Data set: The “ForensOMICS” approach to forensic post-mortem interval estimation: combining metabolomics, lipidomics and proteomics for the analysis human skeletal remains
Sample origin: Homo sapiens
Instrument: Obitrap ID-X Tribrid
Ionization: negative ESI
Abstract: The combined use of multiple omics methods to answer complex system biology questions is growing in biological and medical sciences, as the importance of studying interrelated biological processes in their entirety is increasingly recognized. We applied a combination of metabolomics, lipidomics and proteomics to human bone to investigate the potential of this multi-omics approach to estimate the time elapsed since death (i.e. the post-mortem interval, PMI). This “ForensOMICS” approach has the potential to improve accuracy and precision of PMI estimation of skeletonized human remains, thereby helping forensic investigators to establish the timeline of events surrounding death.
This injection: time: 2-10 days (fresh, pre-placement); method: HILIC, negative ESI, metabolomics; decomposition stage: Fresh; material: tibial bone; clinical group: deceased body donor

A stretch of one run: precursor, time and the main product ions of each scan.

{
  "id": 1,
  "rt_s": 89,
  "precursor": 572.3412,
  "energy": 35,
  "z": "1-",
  "mz": [361.302, 480.296, 508.327, 526.337],
  "intensity": [27, 90, 38, 100]
}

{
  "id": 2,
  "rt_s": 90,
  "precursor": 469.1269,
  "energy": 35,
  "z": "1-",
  "mz": [114.876, 146.056, 158.170, 333.072, 423.122, 463.421],
  "intensity": [17, 19, 16, 100, 58, 16]
}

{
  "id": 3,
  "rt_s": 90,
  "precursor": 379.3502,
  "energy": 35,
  "mz": [63.952, 117.037, 146.960, 147.917, 156.152, 174.955, 198.056, 249.108, 251.237, 262.308, 264.332, 289.065, 343.178],
  "intensity": [13, 12, 26, 16, 13, 100, 16, 13, 13, 13, 13, 14, 14]
}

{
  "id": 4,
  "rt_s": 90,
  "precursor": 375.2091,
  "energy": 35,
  "mz": [102.956, 166.822, 206.246, 206.951],
  "intensity": [100, 84, 72, 79]
}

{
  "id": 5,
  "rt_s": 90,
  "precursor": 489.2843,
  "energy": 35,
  "mz": [68.995, 112.985, 149.911, 208.819, 226.921, 286.994, 297.126, 303.303],
  "intensity": [42, 100, 12, 13, 11, 11, 12, 13]
}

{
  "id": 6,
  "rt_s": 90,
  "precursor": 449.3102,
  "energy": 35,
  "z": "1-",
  "mz": [68.587, 93.080, 96.786, 102.299, 103.420, 173.405, 173.413, 179.540, 193.069],
  "intensity": [10, 10, 10, 9, 10, 100, 21, 10, 11]
}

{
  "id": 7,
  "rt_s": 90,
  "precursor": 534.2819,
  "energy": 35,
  "mz": [105.144, 127.944, 239.271, 243.249, 299.224, 385.053, 480.296, 486.077],
  "intensity": [89, 84, 91, 100, 87, 89, 85, 92]
}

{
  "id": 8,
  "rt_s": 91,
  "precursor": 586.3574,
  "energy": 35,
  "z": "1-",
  "mz": [82.046, 130.872, 152.994, 215.854, 226.044, 408.326, 480.295, 540.355],
  "intensity": [76, 72, 61, 94, 62, 75, 100, 74]
}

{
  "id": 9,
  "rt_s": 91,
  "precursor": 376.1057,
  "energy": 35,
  "mz": [76.921, 124.066, 129.940, 244.008, 305.827, 339.094],
  "intensity": [76, 90, 79, 100, 88, 95]
}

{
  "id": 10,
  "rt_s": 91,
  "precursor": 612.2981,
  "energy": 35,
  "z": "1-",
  "mz": [111.149, 112.985, 123.135, 203.222, 328.975, 361.682, 379.399, 612.303],
  "intensity": [9, 100, 8, 10, 9, 9, 8, 9]
}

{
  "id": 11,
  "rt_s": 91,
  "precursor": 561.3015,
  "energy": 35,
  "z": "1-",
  "mz": [74.014, 107.015, 109.067, 112.985, 117.143, 131.996, 162.988, 312.208, 450.230, 509.449],
  "intensity": [9, 9, 9, 100, 8, 10, 8, 8, 10, 10]
}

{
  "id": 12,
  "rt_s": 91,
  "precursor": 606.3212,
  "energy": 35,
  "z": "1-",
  "mz": [112.915, 164.074, 180.201, 238.855, 248.087, 261.179, 302.229, 312.759, 349.064, 369.413, 480.296, 514.793, 573.977],
  "intensity": [93, 75, 93, 82, 88, 89, 96, 82, 78, 91, 95, 81, 100]
}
